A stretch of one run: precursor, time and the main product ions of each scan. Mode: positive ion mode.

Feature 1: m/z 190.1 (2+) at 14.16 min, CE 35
58.2 60
59.1 250
60.1 245
61.0 122
107.1 999
108.1 80
128.2 67
129.1 225
210.1 53
211.2 142
212.2 150
213.1 536
214.3 48
218.4 46
219.1 115
220.1 43
233.2 96
234.2 92
235.2 235
303.3 165
304.2 135
305.2 496
306.3 73
307.3 41
317.1 59
318.2 170
319.2 196
320.2 147

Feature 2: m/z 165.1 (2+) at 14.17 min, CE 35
58.1 47
59.0 457
60.0 808
61.1 269
135.1 59
185.2 71
213.3 62
214.3 41
226.2 141
227.2 840
228.2 90
240.2 34
241.2 63
254.3 191
255.3 999
256.1 124
268.3 83
269.3 417
270.2 202
271.3 60

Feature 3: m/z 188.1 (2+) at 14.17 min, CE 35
58.0 222
59.0 251
60.1 147
72.1 52
107.0 999
126.1 305
127.1 72
210.2 582
211.2 158
217.2 163
218.2 75
232.2 452
233.1 120
260.2 58
302.2 513
303.3 170
304.3 85
305.3 46
316.3 299
317.2 327
318.3 137

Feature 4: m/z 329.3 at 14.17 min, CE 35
188.6 91
189.2 159
199.3 39
213.2 297
241.3 79
269.2 999

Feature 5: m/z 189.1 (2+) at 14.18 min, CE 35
58.1 88
59.0 258
60.0 185
61.1 86
107.0 999
108.0 57
126.1 60
127.3 113
128.1 151
129.1 76
210.4 141
211.2 265
212.2 358
213.2 124
217.2 57
218.2 66
219.2 121
233.2 140
234.2 215
302.3 60
303.2 229
304.2 319
305.3 69
306.4 53
317.3 173
318.2 331
319.2 233
320.3 86

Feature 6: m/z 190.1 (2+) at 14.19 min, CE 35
59.0 262
60.1 289
61.1 128
107.1 999
108.2 118
127.2 54
128.3 69
129.1 282
211.2 109
212.2 194
213.2 348
214.2 72
218.2 53
219.2 80
220.2 53
233.3 100
234.3 125
235.2 242
237.1 51
303.4 149
304.2 140
305.3 583
307.3 64
317.3 49
318.4 175
319.2 306
320.2 203
321.3 84

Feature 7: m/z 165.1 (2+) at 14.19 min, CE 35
59.0 590
60.0 784
61.1 344
185.2 87
213.2 77
214.1 81
226.2 225
227.3 865
228.2 39
240.2 103
241.2 210
254.4 240
255.2 999
256.2 167
268.5 92
269.3 357
270.3 209
271.3 73

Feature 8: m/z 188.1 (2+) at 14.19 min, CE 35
58.1 217
59.1 261
60.1 120
107.1 999
108.2 40
126.1 288
127.2 55
210.3 694
211.3 170
217.2 212
218.3 79
232.2 424
233.2 89
302.2 611
303.2 208
304.3 59
316.2 312
317.3 297
318.2 78

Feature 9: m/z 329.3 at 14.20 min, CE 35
189.0 254
199.3 84
213.2 279
241.3 85
269.2 999

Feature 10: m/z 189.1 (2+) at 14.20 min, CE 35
58.1 113
59.0 267
60.0 240
61.1 87
107.1 999
108.0 80
126.1 68
127.2 148
128.2 119
210.2 101
211.2 368
212.2 371
213.2 78
217.2 74
218.1 80
219.2 97
232.1 61
233.2 229
234.2 214
235.3 69
302.3 102
303.2 299
304.3 450
305.3 136
316.4 61
317.3 197
318.2 332
319.2 235

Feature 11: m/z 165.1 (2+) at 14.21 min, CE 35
58.2 113
59.0 625
60.0 801
61.0 265
113.9 47
134.4 45
135.3 49
185.3 60
213.3 61
214.2 42
225.1 121
226.2 95
227.2 604
228.2 83
239.2 108
240.3 157
241.2 343
242.3 59
252.3 31
253.3 178
254.3 210
255.2 999
256.2 161
267.3 82
268.3 134
269.3 449
270.3 243
271.3 35

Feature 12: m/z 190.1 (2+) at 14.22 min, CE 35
58.1 38
59.0 269
60.0 291
61.1 105
107.0 999
108.0 95
128.0 86
129.1 287
181.0 34
212.1 171
213.2 650
214.3 81
218.4 54
219.1 155
220.2 38
234.4 84
235.1 340
236.2 42
277.2 35
304.2 177
305.2 542
306.2 131
307.3 80
318.3 81
319.2 376
320.2 228
321.3 51

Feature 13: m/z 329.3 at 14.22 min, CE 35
188.6 68
189.3 134
199.2 155
213.2 241
241.2 73
269.2 999

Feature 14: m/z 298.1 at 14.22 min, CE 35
101.1 70
118.9 516
279.8 180
280.8 999

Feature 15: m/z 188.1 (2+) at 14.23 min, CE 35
58.0 194
59.0 253
60.1 138
107.0 999
108.2 52
126.1 320
127.2 65
210.2 629
211.2 134
217.3 175
218.2 74
232.2 375
233.2 125
274.2 71
302.2 572
303.3 170
304.2 78
316.2 253
317.2 297
318.3 123

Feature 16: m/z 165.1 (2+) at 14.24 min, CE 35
58.0 80
59.1 691
60.0 999
61.0 315
135.0 52
141.0 34
185.2 64
213.8 73
225.3 143
226.2 114
227.2 630
228.3 95
239.1 193
240.3 248
241.2 459
242.4 46
253.3 214
254.3 179
255.2 947
256.3 120
267.3 92
268.3 164
269.3 460
270.3 200
271.2 56

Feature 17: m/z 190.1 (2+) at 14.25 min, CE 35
59.0 261
60.0 292
61.1 115
107.1 999
108.1 73
128.1 77
129.1 317
160.1 30
181.1 73
212.2 203
213.2 591
214.2 78
219.2 232
220.2 51
234.2 116
235.2 358
236.2 52
276.2 31
277.2 72
304.3 144
305.2 579
306.3 151
307.3 62
318.3 96
319.3 443
320.2 277
321.3 62

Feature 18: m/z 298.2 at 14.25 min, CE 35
101.1 84
118.9 563
279.9 166
280.7 999

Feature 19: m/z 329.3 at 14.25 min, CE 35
189.0 99
199.2 158
213.2 231
241.3 79
269.2 999

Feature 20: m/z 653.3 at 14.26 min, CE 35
193.2 205
305.2 124
322.4 105
323.2 779
331.0 102
449.1 46
466.2 96
467.2 999
635.2 69

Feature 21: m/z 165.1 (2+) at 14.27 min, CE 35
58.1 135
59.0 891
60.1 953
61.1 346
113.0 31
134.0 40
135.0 84
185.2 97
213.2 46
214.2 62
225.2 150
226.2 205
227.2 681
228.2 98
238.5 48
239.3 210
240.3 199
241.2 389
242.3 73
253.2 230
254.2 310
255.2 999
256.3 168
267.2 128
268.4 169
269.3 468
270.2 192
271.4 129

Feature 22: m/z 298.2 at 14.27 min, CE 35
101.1 139
119.0 838
279.3 56
280.1 241
280.8 999

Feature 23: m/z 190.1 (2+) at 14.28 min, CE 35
59.0 289
60.1 289
61.1 114
107.0 999
108.1 101
128.2 89
129.2 304
160.2 57
181.0 81
212.3 179
213.2 606
214.3 61
219.2 193
220.2 41
234.2 125
235.3 353
236.2 60
263.4 40
276.2 54
277.2 61
304.3 189
305.3 580
306.2 119
307.3 90
318.4 100
319.3 352
320.2 304
321.3 63

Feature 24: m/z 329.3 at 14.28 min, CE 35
188.6 30
189.3 44
199.3 137
213.2 260
241.3 75
269.2 999
310.9 48

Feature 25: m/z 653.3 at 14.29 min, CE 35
193.2 195
305.2 104
322.2 98
323.2 846
331.1 75
449.0 59
466.2 126
467.2 999
635.2 78

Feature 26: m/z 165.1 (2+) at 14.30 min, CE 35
58.1 96
59.0 631
60.0 920
61.1 382
134.9 115
147.1 43
185.2 119
213.3 51
214.1 35
225.0 149
226.3 221
227.2 721
228.2 97
239.2 84
240.2 174
241.3 364
242.3 66
252.2 48
253.2 242
254.4 230
255.3 999
256.3 104
257.3 38
267.3 124
268.2 156
269.2 494
270.2 262
271.2 78

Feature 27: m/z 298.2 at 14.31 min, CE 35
101.0 210
119.0 999
279.3 54
280.7 899

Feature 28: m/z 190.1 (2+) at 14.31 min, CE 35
59.0 231
60.0 254
61.1 132
107.1 999
108.1 73
128.1 90
129.1 283
160.0 59
181.0 125
181.7 55
212.1 200
213.1 609
214.3 60
219.2 192
220.2 53
234.2 94
235.2 412
236.3 47
263.3 47
277.2 34
304.2 147
305.3 564
306.2 116
307.2 54
318.3 100
319.3 315
320.2 223
321.4 47

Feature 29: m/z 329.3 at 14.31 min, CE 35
149.0 45
189.3 49
199.2 83
213.1 279
241.2 83
269.2 999
310.9 78

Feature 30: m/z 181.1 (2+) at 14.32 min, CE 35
73.0 261
151.0 102
157.2 274
172.2 999
271.2 109
273.3 51
288.4 147
289.3 585
290.4 85
301.2 38

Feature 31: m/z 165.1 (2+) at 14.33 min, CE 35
58.0 91
59.0 708
60.0 934
61.1 317
114.2 51
135.1 84
185.2 88
213.3 57
214.3 43
224.3 37
225.3 196
226.4 270
227.3 852
228.3 94
239.2 72
240.3 65
241.3 199
252.2 39
253.2 193
254.4 269
255.3 999
256.2 122
257.3 42
267.4 118
268.3 121
269.2 388
270.2 235
271.3 70

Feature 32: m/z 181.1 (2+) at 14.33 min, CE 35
73.0 160
151.1 98
157.1 181
172.1 999
271.2 105
273.1 40
288.4 85
289.2 440
290.2 43

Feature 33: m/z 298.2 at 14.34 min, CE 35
101.1 215
119.0 999
279.5 86
280.6 612

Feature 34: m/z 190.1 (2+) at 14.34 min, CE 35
59.0 270
60.0 292
61.1 108
107.0 999
108.0 89
128.1 103
129.1 336
137.3 50
160.1 122
169.0 44
181.1 288
181.7 120
212.1 189
213.2 604
214.2 82
219.2 171
220.2 50
234.3 92
235.2 328
236.4 58
304.2 204
305.2 649
306.3 118
307.3 88
318.4 129
319.3 468
320.2 207
321.2 66

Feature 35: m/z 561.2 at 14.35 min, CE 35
279.8 112
280.6 467
301.1 270
355.3 47
379.7 52
380.6 345
397.1 44
398.1 170
398.8 601
413.2 53
427.3 39
430.5 111
431.1 999
439.3 39
442.4 519
443.1 320
445.2 187
484.7 67
485.3 224
507.2 50
516.4 135
517.3 241
524.2 40
525.1 79
526.4 40
542.4 132
543.2 435
552.2 63

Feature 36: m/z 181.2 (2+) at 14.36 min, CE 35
73.1 69
150.5 43
151.2 115
157.1 60
171.5 354
172.2 999
270.2 31
271.2 159
272.3 33
288.2 48
289.2 240
290.3 42

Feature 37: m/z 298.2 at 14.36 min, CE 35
101.1 229
119.0 999
279.7 92
280.7 531

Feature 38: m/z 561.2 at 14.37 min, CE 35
243.0 34
279.4 82
280.5 494
301.1 253
313.1 35
379.4 55
380.5 342
397.8 71
398.8 635
413.0 98
421.1 30
430.3 71
431.2 999
441.6 72
442.7 599
445.3 239
460.9 32
480.1 37
485.1 159
494.3 37
515.1 46
516.5 122
517.3 121
525.2 56
541.9 35
543.1 372
545.8 42
552.1 57

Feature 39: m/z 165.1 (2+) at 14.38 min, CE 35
59.0 379
60.0 583
61.1 155
135.1 43
185.2 49
213.1 42
226.3 394
227.2 999
228.3 86
240.3 39
241.3 75
254.1 85
255.3 490
256.2 64
268.2 56
269.3 192
270.2 104
271.3 39

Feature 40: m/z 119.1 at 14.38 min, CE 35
73.0 999
101.0 498

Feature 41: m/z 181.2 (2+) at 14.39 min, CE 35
73.1 31
150.9 107
172.0 999
172.7 162
270.4 36
271.2 136
288.3 37
289.2 115

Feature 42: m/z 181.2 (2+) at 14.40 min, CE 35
151.2 89
172.3 999
271.2 101
289.2 103

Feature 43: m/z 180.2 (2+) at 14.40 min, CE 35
150.4 109
171.4 999
172.2 83
270.2 49
271.3 53
287.3 49
288.3 76

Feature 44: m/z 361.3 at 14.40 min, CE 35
115.1 108
183.2 44
211.1 51
215.1 41
231.2 244
243.2 473
271.1 319
273.3 59
283.3 49
301.2 999

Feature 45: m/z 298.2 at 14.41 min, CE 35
101.0 233
119.0 999
279.4 85
280.5 601

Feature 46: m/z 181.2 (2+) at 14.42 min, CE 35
151.0 130
171.5 343
172.2 999
270.4 32
271.2 139
288.3 33
289.3 109
290.4 30

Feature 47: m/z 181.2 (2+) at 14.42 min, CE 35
151.1 81
172.3 999
271.1 107
289.3 115

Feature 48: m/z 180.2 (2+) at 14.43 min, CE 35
150.4 95
171.5 999
172.2 102
270.2 65
271.2 62
287.3 52
288.3 73

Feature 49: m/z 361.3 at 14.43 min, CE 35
115.1 110
183.3 50
211.1 66
213.1 33
215.1 45
229.2 34
231.1 224
243.3 586
271.2 381
273.4 70
283.3 59
301.2 999
343.2 32

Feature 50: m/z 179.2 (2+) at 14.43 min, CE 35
149.7 123
170.8 999
269.2 89
286.3 116

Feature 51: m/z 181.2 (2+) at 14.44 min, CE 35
73.1 32
151.0 128
171.5 361
172.2 999
270.4 52
271.2 147
288.3 34
289.3 134

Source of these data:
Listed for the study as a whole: Physcomitrium patens, blank sample
Mass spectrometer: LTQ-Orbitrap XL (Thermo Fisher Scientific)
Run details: treatment: 15N treatment; tissue: gametophore; strain: Gransden
Data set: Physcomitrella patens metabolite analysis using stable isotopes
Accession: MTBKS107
